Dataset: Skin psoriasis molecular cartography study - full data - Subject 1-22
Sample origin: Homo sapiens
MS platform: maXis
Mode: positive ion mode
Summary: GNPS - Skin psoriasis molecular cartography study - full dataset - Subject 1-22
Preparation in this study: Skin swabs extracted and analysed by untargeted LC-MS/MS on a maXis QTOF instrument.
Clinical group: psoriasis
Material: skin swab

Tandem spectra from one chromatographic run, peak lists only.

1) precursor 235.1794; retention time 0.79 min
> 20 %: 235.1776 | 5–20 %: 229.0072,213.9132,212.9637,169.9535,155.0648

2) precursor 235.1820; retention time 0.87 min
> 20 %: 218.1301,218.1091,188.9541,86.0967 | 5–20 %: 210.9750

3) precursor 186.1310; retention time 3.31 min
> 20 %: 181.9461,181.1272,163.1142 | 5–20 %: 177.0178,164.1081,145.9225,143.9597,89.0391 | ≤ 5 %: 145.1005

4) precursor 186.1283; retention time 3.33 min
> 20 %: 186.1310,164.1176,163.1123 | 5–20 %: 181.9402,165.0231,142.9614

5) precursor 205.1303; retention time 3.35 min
> 20 %: 205.1285,178.1183 | 5–20 %: 201.0618,180.9911,171.0285,162.0106,101.9839

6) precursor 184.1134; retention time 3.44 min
> 20 %: 184.1127,179.1068,161.0969 | 5–20 %: 182.1141,181.1237,178.9598,177.9797,172.0606,167.1018,163.1107,161.9662,159.9723,159.0098,143.0877,141.9550,112.9772,98.9690,79.0253

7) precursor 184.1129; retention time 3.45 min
> 20 %: 184.1128,161.1022 | 5–20 %: 170.0566,163.1146,162.1031,159.9762,156.1363,77.0056

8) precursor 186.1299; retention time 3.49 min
> 20 %: 186.1278,181.1261,164.1159,163.1132,145.1003 | 5–20 %: 180.1199,180.0286,176.0189,170.0614,167.1066,146.0995,127.1140,127.0668,125.0976,117.0778,79.0214

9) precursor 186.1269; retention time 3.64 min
> 20 %: 181.1242,164.1150,163.1134 | 5–20 %: 182.1258,181.0127,145.1052,127.0990,99.0621,75.0280 | ≤ 5 %: 98.9824

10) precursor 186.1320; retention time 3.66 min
> 20 %: 186.1293,181.1245,164.1152,163.1151 | 5–20 %: 183.1268,181.9474,169.0579,162.0081,160.0936,145.1132,127.0927,125.0401,116.0513,96.0159,75.0273

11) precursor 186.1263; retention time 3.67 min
> 20 %: 186.1290,181.1262,163.1134 | 5–20 %: 182.1254,181.9493,180.0157,164.1167,159.0106,145.1007,109.0650,101.9490,84.9573 | ≤ 5 %: 168.0509,164.9410,163.8888,93.0393,81.9646

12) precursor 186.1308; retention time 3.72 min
> 20 %: 186.1286,181.1237,163.1143 | 5–20 %: 182.1253,164.1137,163.9476,145.9315,139.0737,127.0914,103.0581,99.0611 | ≤ 5 %: 169.1414

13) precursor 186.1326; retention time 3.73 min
> 20 %: 186.1309,181.1227,163.1168 | 5–20 %: 181.9523,164.1195,162.0061,161.9676,146.1033,145.1039,127.0922,125.0386,89.0415 | ≤ 5 %: 183.1322,165.1159,163.9347,121.0644,117.0718,116.9264

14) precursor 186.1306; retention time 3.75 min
> 20 %: 186.1302,181.1246,163.1142 | 5–20 %: 167.1023,164.1150,146.1044,128.9503,127.0905,93.0397,89.0460 | ≤ 5 %: 183.1278,182.1314,181.9484,179.9431,176.0241,145.1021,97.0443

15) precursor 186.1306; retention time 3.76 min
> 20 %: 186.1295,181.1248,163.1150 | 5–20 %: 165.1118,158.0997,145.1018 | ≤ 5 %: 181.0144,177.0181,164.1162,127.0727,95.0142,89.0427

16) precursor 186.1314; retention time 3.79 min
> 20 %: 186.1281,181.1254,163.1153 | 5–20 %: 182.1338,170.1172,164.1162,159.0046,145.1024,144.9916,127.0940,99.0671,95.0166,75.0307 | ≤ 5 %: 169.0853,162.9816,153.0569

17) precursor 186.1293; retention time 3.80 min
> 20 %: 186.1287,163.1141 | 5–20 %: 181.1227,164.1158,140.0065,101.9864 | ≤ 5 %: 181.9481,145.1070,144.9535,127.1000,125.0595,119.9792

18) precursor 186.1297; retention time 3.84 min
> 20 %: 186.1298,181.1241,163.1142 | 5–20 %: 145.1006,89.0403 | ≤ 5 %: 182.1231,177.9517,172.0475,165.1168,163.9261,162.0538,157.1321,155.1939,127.0870,117.9866,75.0242

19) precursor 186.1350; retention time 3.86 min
> 20 %: 163.1142,145.1040 | 5–20 %: 182.1334,181.1307,177.0169,164.1156,128.0993,127.0922 | ≤ 5 %: 181.9571,163.9634

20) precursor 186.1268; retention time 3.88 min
> 20 %: 186.1296,181.1238,163.1133,145.1034 | 5–20 %: 164.1220,119.9946,99.0628 | ≤ 5 %: 181.0157,177.1284,176.0223,163.0527,135.0836,127.0949,119.0535

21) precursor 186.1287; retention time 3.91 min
> 20 %: 186.1291,163.1118 | 5–20 %: 183.1317,181.1250,181.0274,167.1420,164.1130,163.0094,155.0350,145.0962,127.0945 | ≤ 5 %: 182.1250,132.1727

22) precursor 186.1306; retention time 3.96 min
> 20 %: 186.1296,181.1237,163.1141 | 5–20 %: 164.1200,145.1024,127.0892,75.0294 | ≤ 5 %: 181.9556,179.9781,169.0861,168.1098,163.9759,145.9577,135.0780,128.0885,107.0564,100.0627

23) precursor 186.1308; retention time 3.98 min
> 20 %: 186.1301,181.1258,163.1138 | 5–20 %: 182.1338,164.1178,145.1023,127.0948 | ≤ 5 %: 181.0822,167.1058,135.0827,129.9693,122.0696,112.1117,90.0403

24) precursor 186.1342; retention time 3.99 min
> 20 %: 181.1252,163.1137 | 5–20 %: 146.1090,145.1020 | ≤ 5 %: 177.0263,167.9952,161.0943,127.0913,103.0553,99.0649

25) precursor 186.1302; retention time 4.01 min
> 20 %: 186.1314,181.1272,163.1138,145.1029,127.0900 | 5–20 %: 182.1265,181.9473,175.1296,167.0138,165.1149,164.1140,117.0767,105.9421,99.0608,93.0405,84.9590 | ≤ 5 %: 141.9834,125.0303

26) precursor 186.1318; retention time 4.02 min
> 20 %: 186.1306,181.1249,163.1138 | 5–20 %: 165.1020,164.1140,145.1040,127.0945,93.0392,75.0292 | ≤ 5 %: 180.0115,161.0990,146.1093,95.0116,83.0845

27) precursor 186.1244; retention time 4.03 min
> 20 %: 163.1140 | 5–20 %: 181.1239,164.1206,145.1014,127.0947 | ≤ 5 %: 183.1189,182.1264,181.9496,177.0165,146.1001,135.0815,123.1163,121.0691,93.0330,83.0867

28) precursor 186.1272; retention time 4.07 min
> 20 %: 186.1283,181.1241,163.1137,127.0950 | 5–20 %: 182.1256,177.1343,164.1160,163.9455,145.1033,107.0516,79.0176 | ≤ 5 %: 180.9837,146.1084,135.0821,121.0622,118.0303,104.0095

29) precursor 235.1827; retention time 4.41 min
> 20 %: 233.2170,218.0425,213.0687,210.9551,199.1028,179.0655,86.1016 | 5–20 %: 128.8946

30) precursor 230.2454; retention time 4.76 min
> 20 %: 230.2467 | 5–20 %: 214.0892,206.0160,203.0107,184.0090,183.0318

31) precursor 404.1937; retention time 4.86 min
> 20 %: 388.1787,387.1860,267.1208,121.0627,106.0745,105.0704 | 5–20 %: 369.1562,359.2448,319.0417,282.1035,273.0945,269.0103,268.1272,265.1071,223.0494,188.9072,183.0301,147.0648

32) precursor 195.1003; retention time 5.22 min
> 20 %: 195.1032,167.0700,135.0430,95.0463 | 5–20 %: 146.1794

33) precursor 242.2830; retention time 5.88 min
> 20 %: 242.2816 | 5–20 %: 197.1298,191.1050,168.0529,137.0604,107.0519

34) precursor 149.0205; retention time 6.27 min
> 20 %: 149.0211,105.0457 | 5–20 %: 121.0264,93.0347

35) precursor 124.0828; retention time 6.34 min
> 20 %: 124.0878,124.0385 | 5–20 %: 123.0454 | ≤ 5 %: 123.3440

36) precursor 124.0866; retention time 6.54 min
> 20 %: 124.0852 | ≤ 5 %: 92.1664

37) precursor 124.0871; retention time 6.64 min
> 20 %: 124.0864,124.0371

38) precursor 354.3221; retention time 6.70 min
> 20 %: 354.3184,332.3031,331.3017 | 5–20 %: 350.3098,349.9222,349.3120,338.3330,314.3083,295.2583,289.2587,288.9145,249.2596,172.0932,149.1005,141.1043,131.0860,101.0379,97.0472

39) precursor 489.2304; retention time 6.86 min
> 20 %: 489.2232,249.1085,105.0699 | 5–20 %: 487.3740,449.0056,335.1703,306.9378,265.1112,256.8242,253.2269,188.1103,181.1014,159.0858,157.1027,137.0609,123.0467,119.0443,106.0780

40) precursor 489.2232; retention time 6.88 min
> 20 %: 489.2225,351.1652,321.1287,265.0873,249.1176,105.0713 | 5–20 %: 474.3580,430.9805,370.1712,369.1692,346.1644,314.1434,312.1312,255.1113,247.0957,185.0934,125.0297,119.0559

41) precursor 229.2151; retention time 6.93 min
> 20 %: 168.0366,148.0860,103.0757,89.0569

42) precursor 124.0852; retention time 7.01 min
> 20 %: 124.0866,124.0372 | ≤ 5 %: 123.0790

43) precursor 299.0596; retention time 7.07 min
> 20 %: 299.0589,283.0258 | 5–20 %: 287.0083,286.0273,281.0534,268.9923,266.0155,258.1392,257.2342,256.2668,242.0928,239.8545,232.0009,175.0618,140.9103 | ≤ 5 %: 270.9961,243.1770,230.8917

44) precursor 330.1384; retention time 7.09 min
> 20 %: 300.0570,299.0586,283.0272,281.0492 | 5–20 %: 317.0852,315.0926,314.2857,303.0100,285.0073,271.0986,268.2740,266.9940,265.0230,248.9861,207.0274,141.1660,85.1017 | ≤ 5 %: 314.2515

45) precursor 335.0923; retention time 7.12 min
> 20 %: 307.3023,295.1076,225.0410 | 5–20 %: 333.2182,313.1084,236.8778,225.9064,209.0193,207.0192,193.1970

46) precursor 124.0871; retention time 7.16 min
> 20 %: 124.0862,124.0348 | ≤ 5 %: 123.0825

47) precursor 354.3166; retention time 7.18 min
> 20 %: 354.3196,331.3008,313.2929 | 5–20 %: 350.2664,349.3072,332.3040,315.2848,131.0892,117.0698,113.0786 | ≤ 5 %: 338.9807,281.1424,257.2315,235.1319,175.1465,147.0866,127.0798,77.0098

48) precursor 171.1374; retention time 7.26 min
> 20 %: 171.1400,130.0618 | 5–20 %: 114.0573

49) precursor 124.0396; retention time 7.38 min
> 20 %: 124.0879,124.0355 | 5–20 %: 123.0931 | ≤ 5 %: 123.9620

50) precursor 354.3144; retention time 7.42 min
> 20 %: 332.3059,331.3007 | 5–20 %: 349.3160,333.3047,314.2910,313.2906,147.0820,113.0833,95.0144 | ≤ 5 %: 205.1478,159.1206,154.0957,131.0844,128.0932,118.0747,117.0691,103.0544,79.0234

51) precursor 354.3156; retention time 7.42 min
> 20 %: 354.3208,332.3062,331.3020 | 5–20 %: 333.2988,313.2888,139.0901,135.0845,117.0718,99.0621 | ≤ 5 %: 349.3092,314.2979,311.2921,295.2927,285.2680,251.2707,231.1274,121.0682,103.0766

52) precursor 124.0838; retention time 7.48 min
> 20 %: 124.0866 | 5–20 %: 124.0371,123.0905

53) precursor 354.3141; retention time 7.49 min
> 20 %: 332.3082,331.3023 | 5–20 %: 349.3140,334.3004,333.2996,315.2894,314.2985,313.2846,295.1150,231.1299,147.0850,141.1057,117.0760,107.0570,95.0167,93.0377,79.0210 | ≤ 5 %: 118.0699

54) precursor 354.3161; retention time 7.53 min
> 20 %: 354.3165,332.3028,331.3023 | 5–20 %: 349.3147,314.2896,313.2931,211.0397 | ≤ 5 %: 350.3279,197.0702,181.1586,168.0402,167.1821,147.0823,133.0995,131.0864,128.0971,123.1166,111.0623

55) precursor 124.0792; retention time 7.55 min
> 20 %: 115.9594

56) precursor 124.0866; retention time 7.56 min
> 20 %: 124.0878 | ≤ 5 %: 83.0590

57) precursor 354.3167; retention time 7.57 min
> 20 %: 354.3183,332.3031,331.3000 | 5–20 %: 350.3101,349.3202,333.3075,314.2924,313.2886,131.0907 | ≤ 5 %: 351.3117,310.8156,287.2707,275.2467,217.1573,181.1299,117.0710,99.0621,95.0154

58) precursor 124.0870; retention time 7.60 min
> 20 %: 124.0871 | 5–20 %: 124.0364 | ≤ 5 %: 123.0933,123.0741

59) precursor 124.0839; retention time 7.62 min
> 20 %: 124.0872 | 5–20 %: 124.0362 | ≤ 5 %: 123.9603,123.0885

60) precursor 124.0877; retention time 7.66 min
> 20 %: 124.0864 | ≤ 5 %: 102.9544
